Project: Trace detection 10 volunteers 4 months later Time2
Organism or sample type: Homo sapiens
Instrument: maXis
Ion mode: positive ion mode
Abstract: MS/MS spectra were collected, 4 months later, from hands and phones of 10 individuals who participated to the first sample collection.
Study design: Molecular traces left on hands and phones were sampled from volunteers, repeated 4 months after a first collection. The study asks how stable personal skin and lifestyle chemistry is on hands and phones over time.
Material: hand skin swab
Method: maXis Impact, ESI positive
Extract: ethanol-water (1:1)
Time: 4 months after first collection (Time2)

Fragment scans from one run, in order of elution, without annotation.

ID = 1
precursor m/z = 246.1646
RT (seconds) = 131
|Mass|relative abundance|
|---:|---:|
|85.0272|74|
|105.0345|84|
|111.0393|62|
|123.0811|63|
|124.0834|74|
|132.0323|76|
|135.0526|73|
|145.0518|99|
|159.9992|74|
|167.1051|79|
|167.1386|77|
|171.0647|60|
|173.0424|55|
|173.0880|65|
|179.1095|52|
|181.0458|63|
|183.0060|49|
|183.1029|55|
|184.0980|54|
|184.1493|58|
|187.0897|100|
|191.0512|49|
|195.0359|56|
|199.1684|79|
|200.0288|73|
|200.1273|67|
|209.0714|51|
|209.1520|60|
|216.9751|51|
|217.0367|78|
|223.0529|60|
|223.0890|67|
|225.0821|73|
|227.1021|58|
|230.0388|57|
|236.0575|54|

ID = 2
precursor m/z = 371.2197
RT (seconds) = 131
|Mass|relative abundance|
|---:|---:|
|89.0604|43|
|101.0726|31|
|102.0574|26|
|103.0571|28|
|123.0458|23|
|133.0853|100|
|137.0583|22|
|157.0747|22|
|163.0446|22|
|173.0828|21|
|177.1122|22|
|178.1147|25|
|181.1074|22|
|183.1018|22|
|191.0567|28|
|195.1026|24|
|207.0475|27|
|210.1145|30|
|213.1178|29|
|221.0810|23|
|222.1447|21|
|227.0841|23|
|230.1475|23|
|241.9967|29|
|277.0554|22|
|278.1264|30|
|284.0491|22|
|285.0697|26|
|317.7586|23|
|327.2022|45|
|328.0403|25|
|350.0658|24|
|350.6842|22|
|351.8779|28|
|369.1809|24|
|369.2857|23|

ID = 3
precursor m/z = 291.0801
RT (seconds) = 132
|Mass|relative abundance|
|---:|---:|
|97.0300|20|
|97.0614|19|
|108.0398|22|
|123.0414|58|
|124.0479|20|
|127.0723|29|
|127.9777|24|
|136.9791|21|
|139.0381|93|
|140.0402|43|
|147.0407|23|
|161.0646|53|
|162.0701|29|
|165.0226|21|
|165.0515|25|
|166.0751|27|
|177.0909|20|
|178.0563|24|
|196.0517|20|
|207.0718|21|
|211.9707|21|
|213.1778|26|
|224.0144|22|
|227.0991|36|
|229.0709|26|
|230.0751|27|
|237.1106|24|
|240.0446|27|
|241.0032|25|
|249.0782|49|
|252.0554|20|
|267.1022|21|
|277.8079|25|
|279.0765|27|
|281.0182|20|
|291.0818|100|

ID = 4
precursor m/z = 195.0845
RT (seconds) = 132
|Mass|relative abundance|
|---:|---:|
|86.0975|9|
|89.0608|13|
|97.9904|26|
|99.0440|13|
|99.0776|13|
|105.0691|14|
|108.0708|11|
|111.0435|15|
|123.0811|11|
|125.0697|14|
|126.9710|10|
|129.0720|12|
|130.9624|12|
|136.0699|13|
|138.0687|10|
|141.0669|13|
|144.0324|10|
|151.0388|13|
|154.0241|12|
|163.0166|12|
|175.0653|14|
|179.0695|15|
|190.9824|10|
|195.0882|100|

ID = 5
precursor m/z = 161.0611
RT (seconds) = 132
|Mass|relative abundance|
|---:|---:|
|97.0966|7|
|100.9905|5|
|113.0363|5|
|115.9624|8|
|117.0366|7|
|125.0598|6|
|126.0415|11|
|130.0370|6|
|133.0662|5|
|137.0434|8|
|137.0629|6|
|138.0480|6|
|139.0497|19|
|141.9642|5|
|143.0719|16|
|143.9631|5|
|145.0183|5|
|147.0504|6|
|148.0589|10|
|150.0608|5|
|161.0634|100|

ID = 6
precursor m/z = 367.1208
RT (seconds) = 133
|Mass|relative abundance|
|---:|---:|
|104.1003|22|
|111.1420|19|
|133.0547|19|
|134.0160|18|
|134.0437|17|
|149.0896|19|
|168.0738|18|
|171.0282|19|
|178.0137|17|
|181.0537|17|
|190.0401|21|
|195.0413|17|
|195.0849|18|
|215.0547|32|
|222.0853|21|
|223.0681|22|
|223.0976|20|
|227.0480|19|
|228.1199|20|
|231.0511|17|
|233.0715|27|
|255.0087|17|
|257.1777|18|
|262.0874|18|
|264.0662|21|
|268.1113|20|
|275.0679|17|
|277.0960|37|
|306.1936|20|
|321.1180|100|
|322.1221|42|
|323.1255|22|
|343.1885|17|
|353.1071|19|
|365.1375|25|
|365.1765|31|

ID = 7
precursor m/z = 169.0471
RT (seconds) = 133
|Mass|relative abundance|
|---:|---:|
|84.9581|34|
|88.9481|35|
|92.9508|23|
|95.0832|30|
|107.0861|29|
|108.0418|29|
|109.0238|34|
|109.0662|41|
|109.1015|45|
|110.0056|37|
|123.0502|54|
|125.0613|40|
|126.0330|39|
|128.0925|24|
|128.9522|39|
|128.9748|40|
|132.9009|37|
|133.0639|21|
|141.0538|100|
|141.0832|36|
|142.9381|30|
|143.0428|32|
|146.0457|30|
|149.0507|46|
|150.0876|31|
|150.1339|45|
|151.0327|40|
|151.0694|41|
|153.0844|38|
|153.1041|31|
|154.0216|31|
|160.9849|42|
|169.0494|93|

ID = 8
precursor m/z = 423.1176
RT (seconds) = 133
|Mass|relative abundance|
|---:|---:|
|119.0453|40|
|121.0296|43|
|139.0393|93|
|144.0801|41|
|165.0549|81|
|170.0846|43|
|195.0886|47|
|201.0518|48|
|209.0742|48|
|223.0956|68|
|224.0937|47|
|225.1040|60|
|226.0415|49|
|233.0824|53|
|238.0891|53|
|239.1234|43|
|247.0719|41|
|249.1158|47|
|251.1177|40|
|265.0989|65|
|281.0348|42|
|290.0577|51|
|291.0830|100|
|293.1086|87|
|302.9460|38|
|308.1050|46|
|313.2019|43|
|323.1417|43|
|328.1011|44|
|339.1265|38|
|354.1363|38|
|357.0674|40|
|365.0772|50|
|375.0466|39|
|385.1730|41|
|402.9753|39|

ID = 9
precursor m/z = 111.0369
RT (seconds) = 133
|Mass|relative abundance|
|---:|---:|
|78.0017|81|
|79.0145|71|
|87.0010|69|
|88.0008|60|
|88.0213|100|
|91.0096|44|
|92.9585|52|
|100.0160|69|
|106.0855|65|
|109.0176|80|

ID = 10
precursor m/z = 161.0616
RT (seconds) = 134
|Mass|relative abundance|
|---:|---:|
|97.0612|18|
|99.9650|15|
|106.0361|16|
|114.0910|19|
|115.0750|16|
|115.9615|17|
|117.0385|23|
|119.0626|11|
|119.9590|12|
|120.9769|13|
|125.0643|32|
|125.9860|15|
|126.0464|19|
|126.9663|12|
|137.1024|23|
|139.0528|33|
|141.9558|11|
|142.0945|16|
|142.9570|9|
|142.9974|13|
|143.0680|25|
|143.9964|15|
|147.0334|15|
|148.0390|12|
|151.0154|11|
|151.0546|18|
|153.0251|14|
|155.9963|6|
|156.0609|18|
|161.0632|100|

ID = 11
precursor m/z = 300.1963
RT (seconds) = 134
|Mass|relative abundance|
|---:|---:|
|103.0146|22|
|124.9983|18|
|132.0829|17|
|139.0341|18|
|144.9077|23|
|149.0967|16|
|160.0467|17|
|171.1157|17|
|178.0579|19|
|179.0381|21|
|180.0347|19|
|182.0661|20|
|184.0329|22|
|195.0105|18|
|205.0902|17|
|209.0452|17|
|215.0646|19|
|217.0686|17|
|218.0784|19|
|220.0757|18|
|221.0896|17|
|223.0946|28|
|231.0871|17|
|239.2346|19|
|243.0184|17|
|250.0620|16|
|254.1415|20|
|257.2410|18|
|259.0645|18|
|259.1569|25|
|268.0159|18|
|268.0676|100|
|270.1288|16|
|277.0698|19|
|283.1743|41|
|300.2003|23|

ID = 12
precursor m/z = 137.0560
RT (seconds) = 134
|Mass|relative abundance|
|---:|---:|
|92.0434|13|
|92.9507|8|
|94.0400|15|
|101.0004|17|
|106.0013|13|
|120.0461|33|
|133.0316|21|
|135.1010|8|
|137.0597|100|

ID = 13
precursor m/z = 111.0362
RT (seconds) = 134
|Mass|relative abundance|
|---:|---:|
|87.0009|67|
|87.0176|58|
|88.0026|30|
|88.0239|79|
|92.0014|43|
|92.0377|15|
|93.0748|64|
|96.0082|67|
|97.0063|90|
|97.0284|86|
|98.0165|85|
|99.0157|100|
|99.8755|43|
|99.9530|17|
|100.0147|43|
|100.0287|65|
|100.0426|21|
|106.0116|70|
|108.8646|16|
|109.0202|72|
|111.0386|76|

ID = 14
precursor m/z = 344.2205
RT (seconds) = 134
|Mass|relative abundance|
|---:|---:|
|85.0287|26|
|87.0529|28|
|89.0579|23|
|133.0869|41|
|137.0651|31|
|138.0619|22|
|147.0454|23|
|151.0440|22|
|153.0544|34|
|155.0606|21|
|163.0722|20|
|165.0584|19|
|165.0973|27|
|177.1121|58|
|184.0707|20|
|185.0803|100|
|185.1639|22|
|186.1204|19|
|197.1285|21|
|200.1974|20|
|201.1277|18|
|212.0775|23|
|227.1767|21|
|233.0730|23|
|257.0338|21|
|272.1180|21|
|279.1559|25|
|300.1015|30|
|307.0959|23|
|312.1634|21|
|319.0721|22|
|327.1993|83|
|328.1551|22|
|328.2067|34|
|342.0682|19|
|342.1774|22|

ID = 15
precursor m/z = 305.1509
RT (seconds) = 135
|Mass|relative abundance|
|---:|---:|
|97.0984|14|
|107.0510|17|
|115.0404|18|
|124.0499|13|
|137.0597|100|
|137.0837|16|
|137.9917|13|
|138.0628|39|
|139.9790|15|
|143.0735|17|
|151.0349|13|
|165.1041|15|
|167.0817|14|
|169.0503|14|
|169.0684|14|
|177.0932|16|
|179.0665|18|
|181.0659|15|
|191.1059|14|
|223.1153|14|
|228.1105|18|
|233.1732|14|
|249.0872|15|
|253.9797|14|
|259.1119|15|
|264.0529|20|
|268.0751|20|
|270.2170|22|
|271.0729|14|
|275.0873|15|
|278.0056|16|
|280.9777|14|
|285.1196|14|
|286.0950|14|
|287.1496|17|
|303.1049|13|

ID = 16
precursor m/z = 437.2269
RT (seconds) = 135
|Mass|relative abundance|
|---:|---:|
|167.1460|80|
|181.0936|76|
|189.9987|84|
|209.0781|67|
|209.1372|77|
|218.0990|79|
|221.1191|89|
|241.1468|83|
|242.1535|67|
|246.0684|100|
|251.1279|74|
|253.1064|89|
|255.1101|77|
|265.0985|71|
|267.1147|87|
|268.1370|71|
|278.1093|64|
|279.1159|74|
|282.1264|74|
|282.7921|86|
|287.0653|80|
|290.1827|79|
|295.0819|79|
|300.6774|93|
|302.1356|67|
|303.1570|93|
|312.3180|71|
|329.0533|79|
|336.1857|64|
|351.1048|81|
|364.1266|93|
|389.1402|70|
|392.1140|80|
|395.1267|100|
|407.0964|79|
|415.0090|79|

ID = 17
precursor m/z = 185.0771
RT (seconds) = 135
|Mass|relative abundance|
|---:|---:|
|93.0639|24|
|95.0870|26|
|110.0535|27|
|113.0192|31|
|117.9359|22|
|117.9740|34|
|118.9778|20|
|123.0809|21|
|124.9903|23|
|125.0644|36|
|125.0940|18|
|128.9581|25|
|129.9706|39|
|139.1091|24|
|140.9934|26|
|141.0477|35|
|141.0873|32|
|143.0021|27|
|143.9557|18|
|143.9831|24|
|144.9700|21|
|145.9493|18|
|152.0345|26|
|152.1008|20|
|153.0529|100|
|154.0565|39|
|157.0487|27|
|157.9912|25|
|163.9696|19|
|165.0248|26|
|166.9608|30|
|167.0742|22|
|168.9520|22|
|170.0533|27|
|179.0426|26|
|183.0379|24|

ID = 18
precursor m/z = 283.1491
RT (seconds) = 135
|Mass|relative abundance|
|---:|---:|
|95.0462|20|
|101.0564|22|
|133.1027|24|
|137.0651|24|
|152.0124|19|
|152.0664|26|
|152.9783|19|
|153.0916|23|
|155.1473|27|
|162.9909|21|
|165.9722|19|
|185.0115|19|
|194.0777|23|
|197.1312|22|
|198.0825|20|
|217.0363|22|
|222.1371|19|
|223.2015|21|
|224.0676|30|
|224.0974|21|
|225.0518|29|
|225.0787|22|
|229.1217|24|
|232.1290|19|
|235.0460|21|
|239.1494|19|
|241.1050|24|
|243.0432|19|
|243.1363|23|
|250.1626|21|
|263.0480|26|
|265.1271|26|
|276.1214|25|
|277.0813|21|
|281.1429|41|
|283.1508|100|

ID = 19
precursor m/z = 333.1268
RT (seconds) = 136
|Mass|relative abundance|
|---:|---:|
|101.0624|22|
|124.0566|23|
|137.0589|95|
|138.0616|23|
|141.9734|21|
|142.0517|20|
|143.0569|21|
|149.0613|36|
|167.0705|100|
|168.0726|34|
|169.0503|20|
|175.0544|20|
|177.0958|22|
|181.0133|21|
|183.0702|22|
|201.1223|23|
|202.0687|22|
|205.0730|22|
|211.0826|21|
|216.0463|26|
|233.0683|21|
|236.0632|21|
|241.0769|29|
|243.1145|21|
|244.0215|21|
|255.0942|21|
|261.9453|21|
|270.0698|20|
|271.0191|23|
|285.1129|20|
|314.1143|20|
|316.1307|44|
|320.1110|26|
|321.0695|24|
|329.0858|21|
|331.0854|22|

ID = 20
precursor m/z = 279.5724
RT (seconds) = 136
|Mass|relative abundance|
|---:|---:|
|110.9762|58|
|134.0320|33|
|137.0570|38|
|143.0688|58|
|147.0454|32|
|158.9945|31|
|168.9779|33|
|172.0367|38|
|172.9996|38|
|178.0400|37|
|183.0648|28|
|183.9114|29|
|185.0927|31|
|188.0886|33|
|192.9509|28|
|194.0500|40|
|199.0950|31|
|211.0498|73|
|217.0427|40|
|221.0392|28|
|223.0559|32|
|229.9177|30|
|236.0540|34|
|239.0817|31|
|241.0368|32|
|249.0401|36|
|255.0560|37|
|259.0799|40|
|261.0505|33|
|262.0902|32|
|262.9706|29|
|263.1707|29|
|268.0701|100|
|272.1638|52|
|277.0681|97|
|278.0695|31|

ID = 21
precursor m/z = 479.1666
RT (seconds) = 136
|Mass|relative abundance|
|---:|---:|
|85.0317|36|
|115.0318|28|
|133.0458|44|
|147.0719|29|
|163.0569|35|
|167.0728|43|
|169.0477|29|
|177.0826|28|
|179.0266|31|
|183.0627|32|
|184.0700|55|
|185.0815|79|
|186.0826|33|
|189.0465|33|
|195.0939|28|
|196.0820|37|
|197.0873|49|
|209.0793|100|
|219.0611|35|
|227.0882|83|
|228.1045|32|
|251.1203|72|
|263.0878|39|
|267.1147|28|
|269.1254|28|
|281.0998|52|
|281.1137|43|
|281.1250|57|
|299.1111|55|
|311.1162|30|
|317.1234|48|
|329.1183|28|
|333.1855|34|
|347.1390|32|
|359.1157|32|
|407.0521|35|

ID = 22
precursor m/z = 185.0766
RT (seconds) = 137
|Mass|relative abundance|
|---:|---:|
|95.0837|43|
|99.9671|54|
|101.9469|48|
|111.0372|54|
|114.9556|57|
|116.9741|52|
|117.9772|63|
|123.0414|47|
|126.0603|44|
|127.9785|62|
|132.0488|56|
|139.0742|100|
|140.9937|45|
|142.9643|37|
|143.0544|65|
|143.9619|46|
|143.9918|93|
|147.0071|40|
|149.0070|48|
|149.0951|43|
|151.0404|64|
|153.0524|66|
|154.0606|53|
|155.0785|44|
|161.9691|39|
|161.9967|50|
|163.0598|52|
|167.0794|48|
|168.1100|70|
|170.0517|47|
|170.1263|67|
|171.0593|51|
|172.0631|70|
|174.0923|62|
|181.0860|56|
|181.9950|36|

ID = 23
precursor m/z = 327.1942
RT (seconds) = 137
|Mass|relative abundance|
|---:|---:|
|89.0606|30|
|91.0514|17|
|97.0986|22|
|107.0491|18|
|133.0847|100|
|134.0991|19|
|139.0372|19|
|143.0143|16|
|148.0489|16|
|149.0927|18|
|151.0083|20|
|161.0658|21|
|165.0582|18|
|169.0558|17|
|174.1343|17|
|177.1104|28|
|178.1138|17|
|183.0302|16|
|210.1549|18|
|219.1146|16|
|221.1402|17|
|225.0941|20|
|234.1046|16|
|239.1572|23|
|247.0877|17|
|257.1219|17|
|273.2489|16|
|280.1581|17|
|283.0973|17|
|285.2793|58|
|292.1156|26|
|295.0757|20|
|297.1922|22|
|306.1206|17|
|311.1130|18|
|325.1660|19|

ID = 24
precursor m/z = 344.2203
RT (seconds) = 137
|Mass|relative abundance|
|---:|---:|
|86.0957|8|
|89.0626|7|
|105.0351|8|
|121.0670|7|
|123.0427|8|
|125.0630|7|
|127.0361|7|
|132.0991|8|
|133.0825|13|
|134.0921|13|
|145.0637|6|
|147.0408|8|
|153.0539|27|
|154.0661|6|
|163.0723|7|
|169.0946|6|
|170.0639|7|
|170.9970|8|
|183.0652|7|
|185.0797|100|
|193.0451|7|
|195.1192|7|
|211.0791|8|
|221.1461|8|
|251.0705|6|
|255.0470|8|
|257.9444|7|
|266.0753|7|
|268.0724|8|
|303.0605|6|
|309.1871|12|
|327.2038|38|
|328.2096|9|
|329.0540|7|
|342.2690|7|
|344.2242|7|

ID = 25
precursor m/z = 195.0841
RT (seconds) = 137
|Mass|relative abundance|
|---:|---:|
|95.0464|44|
|118.0983|49|
|121.0997|39|
|122.9774|21|
|125.0675|57|
|129.1037|35|
|136.0707|46|
|138.0674|100|
|139.0460|68|
|145.0286|44|
|145.0470|21|
|149.0921|24|
|150.1389|33|
|151.0386|44|
|152.0446|44|
|154.0686|33|
|155.0360|25|
|160.9901|31|
|162.0575|42|
|165.0124|32|
|166.1443|4|
|177.0618|36|
|177.9899|60|
|183.0329|42|
|184.1142|38|
|187.0804|56|

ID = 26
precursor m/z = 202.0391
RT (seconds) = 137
|Mass|relative abundance|
|---:|---:|
|85.0976|65|
|95.0561|68|
|97.0967|48|
|107.0882|75|
|110.0683|57|
|112.0799|76|
|123.0370|52|
|123.0826|65|
|126.9665|47|
|129.1060|73|
|130.0053|48|
|139.0742|52|
|140.1039|75|
|142.1279|75|
|146.9757|49|
|150.0536|81|
|157.0673|56|
|157.0847|95|
|158.1167|83|
|158.9963|100|
|160.0923|83|
|165.0737|73|
|167.0305|56|
|167.0666|59|
|170.0224|72|
|171.1011|72|
|175.0341|67|
|177.0538|51|
|179.0589|81|
|183.0329|76|
|183.1031|64|
|184.1466|47|
|185.0200|68|
|185.0498|48|
|185.1202|56|
|185.9741|65|

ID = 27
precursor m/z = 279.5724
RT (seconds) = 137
|Mass|relative abundance|
|---:|---:|
|81.0293|19|
|115.9775|23|
|123.0502|19|
|140.9842|17|
|143.0786|20|
|151.0621|20|
|171.0048|20|
|173.0618|18|
|180.0323|20|
|181.0618|20|
|183.0787|18|
|185.0287|18|
|185.0777|18|
|187.0428|18|
|187.1104|18|
|191.0677|19|
|195.0692|22|
|196.0517|22|
|207.0389|19|
|210.9953|17|
|215.0504|19|
|232.0522|18|
|234.0650|24|
|237.0309|33|
|243.0188|17|
|245.1082|18|
|247.0929|18|
|250.0529|18|
|258.0883|18|
|259.0612|34|
|260.0636|23|
|263.1099|19|
|268.0235|19|
|268.0705|100|
|269.0508|19|
|271.0688|18|

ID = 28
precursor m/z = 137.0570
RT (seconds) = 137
|Mass|relative abundance|
|---:|---:|
|92.0531|15|
|94.0401|13|
|117.9599|12|
|120.0437|15|
|121.0844|23|
|137.0605|100|

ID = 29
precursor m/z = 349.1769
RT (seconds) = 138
|Mass|relative abundance|
|---:|---:|
|85.0371|3|
|94.0653|3|
|125.0618|3|
|127.0376|3|
|139.0341|3|
|147.0409|3|
|153.0537|15|
|154.0571|9|
|154.0773|3|
|155.0637|3|
|170.0607|9|
|176.9718|4|
|185.0201|3|
|185.0814|100|
|185.1353|3|
|186.0839|22|
|187.0569|4|
|187.0917|6|
|189.0457|3|
|215.0622|3|
|216.1083|3|
|268.1181|3|
|288.2137|3|
|291.0690|3|
|304.0940|3|
|330.1960|4|
|332.1300|3|

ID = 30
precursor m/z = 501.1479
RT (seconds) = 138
|Mass|relative abundance|
|---:|---:|
|135.0804|51|
|163.0310|50|
|166.9663|49|
|185.0120|55|
|187.0261|48|
|195.0082|57|
|196.9725|52|
|197.0228|52|
|217.0954|48|
|224.0563|50|
|235.0619|58|
|252.0966|65|
|253.1057|58|
|267.0600|50|
|274.1183|57|
|278.0602|48|
|281.1386|70|
|283.1175|57|
|299.0618|53|
|299.1455|96|
|300.9440|47|
|301.0890|47|
|307.1070|60|
|313.0499|55|
|317.0836|57|
|339.1305|60|
|359.1392|56|
|369.1224|100|
|425.0152|65|
|431.1300|51|
|432.1348|47|
|455.0959|72|
|455.1256|49|
|498.1431|65|
|498.1510|55|
|499.1581|49|
